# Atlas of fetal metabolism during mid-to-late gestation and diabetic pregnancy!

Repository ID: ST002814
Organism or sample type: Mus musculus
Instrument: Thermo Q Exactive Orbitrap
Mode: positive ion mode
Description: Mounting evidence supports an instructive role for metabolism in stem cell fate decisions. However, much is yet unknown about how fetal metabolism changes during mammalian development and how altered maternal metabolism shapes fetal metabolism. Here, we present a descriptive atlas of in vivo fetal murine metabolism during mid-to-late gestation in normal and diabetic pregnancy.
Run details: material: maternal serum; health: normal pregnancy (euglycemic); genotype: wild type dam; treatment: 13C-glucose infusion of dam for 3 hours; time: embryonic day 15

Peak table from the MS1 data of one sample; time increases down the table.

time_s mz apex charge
318 371.156 2.4e4 -
318 205.076 2.0e4 -
318 150.044 2.0e4 -
321 188.127 2.2e5 1
321 434.120 1.3e5 1
321 129.102 5.4e4 -
321 245.015 4.0e4 -
321 445.059 3.2e4 -
321 279.028 3.1e4 -
321 359.183 3.0e4 -
321 304.174 2.6e4 -
321 142.086 2.2e4 -
321 266.122 2.2e4 -
321 838.197 1.8e4 -
321 487.176 1.7e4 -
321 452.319 1.4e4 -
324 182.102 8.2e4 -
324 306.164 6.8e4 -
324 244.078 5.8e4 -
324 170.083 5.7e4 -
324 193.118 4.9e4 -
324 194.047 4.3e4 -
324 278.133 4.1e4 -
324 379.159 3.1e4 -
324 348.140 2.6e4 -
324 145.097 2.3e4 -
324 238.127 2.0e4 -
324 206.138 1.7e4 -
327 222.096 2.5e5 1
327 282.118 1.6e5 -
327 212.177 1.2e5 -
327 171.089 1.1e5 -
327 212.129 8.4e4 -
327 146.026 8.3e4 -
327 166.107 6.6e4 -
327 259.052 5.5e4 -
327 264.154 3.9e4 -
327 130.125 3.3e4 -
327 104.043 3.2e4 -
327 104.099 3.1e4 -
327 104.082 3.1e4 -
327 244.117 2.8e4 -
327 396.107 2.7e4 -
327 312.164 2.7e4 -
327 104.059 2.6e4 -
327 266.073 2.4e4 -
327 168.065 2.1e4 -
327 315.078 2.1e4 -
327 278.122 2.0e4 -
327 213.026 1.7e4 -
327 401.245 1.7e4 -
330 204.086 1.9e5 -
330 292.149 1.7e5 1
330 356.216 1.6e5 1
330 164.073 1.3e5 -
330 339.175 1.1e5 1
330 212.083 9.3e4 -
330 118.094 9.0e4 -
330 158.044 8.7e4 -
330 330.130 8.5e4 -
330 197.053 7.5e4 -
330 304.149 4.6e4 -
330 334.174 4.3e4 -
330 186.075 4.0e4 -
330 192.074 3.9e4 -
330 282.153 3.4e4 -
330 500.294 2.7e4 -
330 422.103 2.6e4 -
330 217.154 2.6e4 -
330 291.030 2.3e4 -
330 109.076 2.0e4 -
333 616.174 2.4e5 1
333 733.252 1.7e5 1
333 341.172 1.3e5 1
333 84.081 5.7e4 -
333 147.047 5.0e4 -
333 272.088 4.9e4 -
333 187.057 3.0e4 -
333 399.356 3.0e4 -
333 185.164 2.7e4 -
333 478.144 2.7e4 -
333 116.143 2.4e4 -
333 351.174 2.4e4 -
333 188.102 2.3e4 -
333 235.164 2.3e4 -
333 300.190 2.0e4 -
333 198.123 2.0e4 -
333 283.031 1.7e4 -
336 267.057 2.2e5 1
336 194.102 1.7e5 -
336 212.105 9.6e4 -
336 212.060 9.5e4 -
336 155.010 5.1e4 -
336 245.076 4.3e4 -
336 196.063 4.0e4 -
336 130.102 3.5e4 -
336 127.050 3.3e4 -
336 176.992 3.0e4 -
336 172.036 2.8e4 -
336 212.138 2.8e4 -
